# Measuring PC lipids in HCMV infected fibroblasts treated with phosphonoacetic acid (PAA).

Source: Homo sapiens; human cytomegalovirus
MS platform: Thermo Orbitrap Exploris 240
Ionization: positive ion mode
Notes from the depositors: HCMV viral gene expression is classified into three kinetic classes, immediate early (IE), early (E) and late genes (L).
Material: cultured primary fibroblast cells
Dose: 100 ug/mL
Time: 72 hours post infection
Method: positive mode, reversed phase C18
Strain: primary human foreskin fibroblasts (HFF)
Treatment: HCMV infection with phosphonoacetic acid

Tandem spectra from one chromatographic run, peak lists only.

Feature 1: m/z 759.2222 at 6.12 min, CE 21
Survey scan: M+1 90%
(759.2214 100), (184.0732 47), (299.0616 26), (281.0510 11), (359.0286 9), (300.0631 9), (239.0956 8), (429.0891 8), (416.0384 8), (430.0888 7), (149.0450 7), (415.0354 7), (356.0699 6), (341.0176 5), (504.1076 5), (360.0296 5), (282.0534 5), (734.0737 4), (355.0697 4), (602.9476 4), (178.1288 4), (162.0338 4), (440.2599 4), (188.0273 4), (226.1179 4)

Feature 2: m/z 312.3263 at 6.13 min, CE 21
(312.3260 100), (203.0853 6), (53.9156 1), (72.0712 1)

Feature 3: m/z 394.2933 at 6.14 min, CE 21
(394.2972 100), (150.0268 55), (149.0234 52), (151.0282 38), (152.0312 25), (209.1171 25), (71.0854 24), (119.9767 19), (368.7716 17), (198.1414 17)

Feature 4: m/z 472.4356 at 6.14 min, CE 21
(102.1278 100), (400.0879 35), (350.0918 31), (92.8650 27)

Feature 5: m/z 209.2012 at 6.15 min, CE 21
(209.2011 100), (149.0233 10), (167.0342 2)

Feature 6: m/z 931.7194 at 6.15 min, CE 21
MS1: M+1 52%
(931.7205 100), (647.4362 77), (914.6852 57), (133.0861 22), (202.0886 18), (277.2159 16), (259.1696 15), (177.1129 13), (283.8103 11), (143.0609 10), (285.6990 10), (285.7201 9), (210.1874 9)

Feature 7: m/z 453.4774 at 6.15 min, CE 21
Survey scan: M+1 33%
(60.0808 100), (88.1122 56), (355.3660 50), (363.2876 49), (61.0842 46), (264.2837 45), (62.9015 43)

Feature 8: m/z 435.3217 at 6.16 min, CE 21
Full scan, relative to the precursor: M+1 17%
(435.3239 100), (135.0471 48), (342.8257 43), (75.0770 42)

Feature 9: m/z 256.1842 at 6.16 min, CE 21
(256.1841 100), (194.0092 7)

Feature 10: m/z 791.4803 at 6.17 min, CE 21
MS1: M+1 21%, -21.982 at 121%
(791.4803 100), (606.5526 7), (203.0852 4), (184.0733 2), (463.2199 1), (481.2310 1), (453.1984 1), (435.1888 1), (83.0095 1), (355.4020 1), (117.0187 1), (537.9304 1), (638.7007 1), (264.2288 1), (385.2660 1), (193.1974 1), (712.9460 1), (84.1094 1)

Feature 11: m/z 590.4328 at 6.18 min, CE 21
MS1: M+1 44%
(102.1276 100), (590.4325 22)

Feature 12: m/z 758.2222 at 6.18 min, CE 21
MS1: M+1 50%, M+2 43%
(758.2209 100), (299.0616 31), (184.0733 25), (281.0509 16), (359.0289 15), (415.0358 14), (503.1070 13), (355.0693 13), (429.0889 12), (221.0843 7), (341.0187 6), (149.0450 6), (225.0426 4), (475.0029 4), (239.0953 4), (566.9750 3), (448.3225 3), (391.1151 3), (253.8416 3), (148.1216 3)

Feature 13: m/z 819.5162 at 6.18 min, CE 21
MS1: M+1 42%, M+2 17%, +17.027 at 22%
(819.5082 100), (184.0735 49), (429.2403 38), (457.2356 13), (332.6766 13), (147.0484 12), (135.1614 12), (216.8490 12), (315.1266 12)

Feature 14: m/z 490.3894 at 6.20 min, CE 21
(378.1908 100), (434.2528 97), (100.1120 68), (377.1868 44), (490.3896 21), (321.1238 10), (322.1277 9), (433.2509 9), (386.0638 8), (484.1213 7), (180.9776 6), (80.0174 6)

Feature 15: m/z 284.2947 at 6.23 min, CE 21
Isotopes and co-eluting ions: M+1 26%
(284.2946 100), (284.0559 1)

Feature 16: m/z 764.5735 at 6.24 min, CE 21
(102.1276 100), (764.5807 34), (184.0735 12), (81.1087 5), (745.3204 4), (145.0888 4), (751.4690 4), (554.1130 4), (163.9076 4), (633.7677 4), (211.1257 4), (513.1171 4), (162.8519 3)

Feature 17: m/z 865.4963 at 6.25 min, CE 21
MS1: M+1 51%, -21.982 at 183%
(865.4963 100), (509.2034 3), (527.2150 2), (463.2197 2), (481.2298 1)

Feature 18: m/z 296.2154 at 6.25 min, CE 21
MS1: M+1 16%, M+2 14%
(296.2154 100), (207.1855 46), (125.1072 21)

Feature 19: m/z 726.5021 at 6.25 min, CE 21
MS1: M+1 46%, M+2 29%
(102.1277 100), (726.5021 51), (184.0733 25), (85.1014 4)

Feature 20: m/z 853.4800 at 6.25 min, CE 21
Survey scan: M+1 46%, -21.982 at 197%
(853.4815 100), (286.9902 30), (184.0735 2), (287.0104 1), (118.1099 1), (822.1442 1), (480.0749 1), (305.0005 1)

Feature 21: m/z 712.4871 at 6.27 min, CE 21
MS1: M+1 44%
(88.1120 100), (712.4888 41), (709.3969 3)

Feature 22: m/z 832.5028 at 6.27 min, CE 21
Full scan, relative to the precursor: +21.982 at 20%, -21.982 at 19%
(832.5031 100), (283.0187 49), (355.0699 26), (299.0619 10), (550.4902 10), (284.0227 10), (184.0736 9), (281.0509 6), (337.2740 5), (549.4877 5), (339.2885 5), (221.0843 5), (413.2661 5), (239.0951 4), (572.4733 4), (341.0179 4), (149.0445 4), (429.0879 4), (414.2696 3), (359.0294 3), (503.1057 3), (356.0711 3), (374.0210 3), (441.0958 2), (170.8653 2), (497.3766 2), (132.8569 2), (114.9482 2)

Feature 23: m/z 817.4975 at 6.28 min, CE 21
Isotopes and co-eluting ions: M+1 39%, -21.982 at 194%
(817.4964 100), (479.2148 2), (461.2059 1), (463.2180 1), (632.5665 1), (184.0734 1), (481.2329 1), (364.2933 1), (339.2882 1), (807.4971 1), (270.2101 1), (241.8894 1), (358.7162 1), (91.9976 1)

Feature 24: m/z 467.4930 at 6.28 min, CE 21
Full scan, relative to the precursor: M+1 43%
(366.3733 100), (102.1279 99), (74.0964 88), (75.0998 74), (208.0201 63), (318.2719 62), (283.9537 56), (187.8627 55), (137.0829 54), (153.9093 53), (95.9478 52), (406.4000 51), (104.9255 46)

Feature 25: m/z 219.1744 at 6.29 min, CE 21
(219.1742 100), (92.0025 2), (205.7661 2), (119.9126 2), (57.0532 2), (81.8839 2), (142.0330 2)

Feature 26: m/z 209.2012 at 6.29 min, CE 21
(209.2011 100), (149.0233 7), (167.0340 1)

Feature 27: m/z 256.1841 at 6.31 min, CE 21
(256.1841 100), (194.0092 8), (88.0756 1)

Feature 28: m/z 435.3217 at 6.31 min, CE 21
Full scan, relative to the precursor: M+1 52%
(435.3249 100), (110.0346 55), (328.8444 51), (309.3530 49), (274.3208 49), (394.3593 49), (50.9581 49), (349.2332 47), (398.4581 46)

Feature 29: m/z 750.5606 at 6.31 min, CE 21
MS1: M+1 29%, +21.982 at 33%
(750.5638 100), (184.0732 88), (88.1120 36), (496.3422 4)

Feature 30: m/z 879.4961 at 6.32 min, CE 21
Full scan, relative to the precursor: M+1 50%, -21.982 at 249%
(879.4965 100), (286.9902 30), (305.0010 1), (597.2410 1)

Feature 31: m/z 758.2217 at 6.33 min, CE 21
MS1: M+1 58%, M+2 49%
(758.2213 100), (299.0616 28), (184.0734 18), (355.0704 14), (281.0515 13), (415.0360 12), (359.0279 12), (503.1064 11), (429.0888 10), (149.0447 10), (341.0181 7), (225.0425 5), (221.0841 4), (664.3063 3), (239.0956 3), (108.9687 3), (345.8943 3), (449.9524 3)

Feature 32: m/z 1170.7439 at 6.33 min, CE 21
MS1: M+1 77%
(1170.7427 100), (293.1747 50), (237.1119 44), (203.0854 18), (875.5251 13), (819.4688 12), (985.5296 11), (1153.7173 10), (929.4623 10), (731.4146 6), (1041.5963 6), (209.1169 6), (787.4720 5), (843.5411 5), (1097.6576 4), (265.1796 4), (214.8486 3), (219.1730 3), (179.7782 3), (256.7806 3), (271.9014 3), (286.3261 3), (241.8074 3)

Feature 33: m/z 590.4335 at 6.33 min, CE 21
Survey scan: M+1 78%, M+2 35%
(102.1277 100), (590.4307 17), (507.6981 9), (314.2631 9), (238.1634 9), (203.2219 8), (142.0154 8)

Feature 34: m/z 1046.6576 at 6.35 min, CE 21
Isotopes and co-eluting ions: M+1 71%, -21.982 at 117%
(1046.6589 100), (884.6063 3)

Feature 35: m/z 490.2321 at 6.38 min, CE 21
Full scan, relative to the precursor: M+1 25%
(100.1121 100), (355.0705 68), (371.1017 35), (378.1925 33), (209.1019 27), (434.2525 25), (490.2310 24), (191.0916 16), (409.7666 14), (353.8275 13), (120.0775 13), (376.4110 12), (302.1042 12), (102.9498 11), (78.1024 10)

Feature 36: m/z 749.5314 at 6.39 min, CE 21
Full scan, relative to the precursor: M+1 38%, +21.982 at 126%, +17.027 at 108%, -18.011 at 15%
(313.2735 100), (339.2892 84), (184.0732 62), (185.0770 8), (88.1122 7), (577.5171 6), (408.0918 4), (239.7617 4)

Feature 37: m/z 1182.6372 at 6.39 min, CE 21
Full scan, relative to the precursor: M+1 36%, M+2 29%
(1046.6594 100), (1182.6327 19), (1047.6633 9), (203.0857 8)

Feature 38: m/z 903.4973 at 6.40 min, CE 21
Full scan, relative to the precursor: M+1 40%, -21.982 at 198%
(903.4970 100), (286.9902 35), (626.5213 15), (625.5189 5), (287.0105 2), (339.2893 2), (437.2038 1), (665.5870 1), (450.9030 1), (262.7362 1), (289.9192 1), (337.2727 1), (741.4385 1), (593.1876 1), (158.9785 1), (180.8553 1), (201.8842 1), (258.9386 1)

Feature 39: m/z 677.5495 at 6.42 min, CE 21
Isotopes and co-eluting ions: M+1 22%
(184.0732 100)

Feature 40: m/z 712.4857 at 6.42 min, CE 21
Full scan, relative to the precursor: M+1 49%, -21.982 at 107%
(88.1121 100), (712.4857 79), (102.1278 4), (653.4157 4), (358.3818 3), (529.4197 3), (146.9814 3), (630.1475 3)
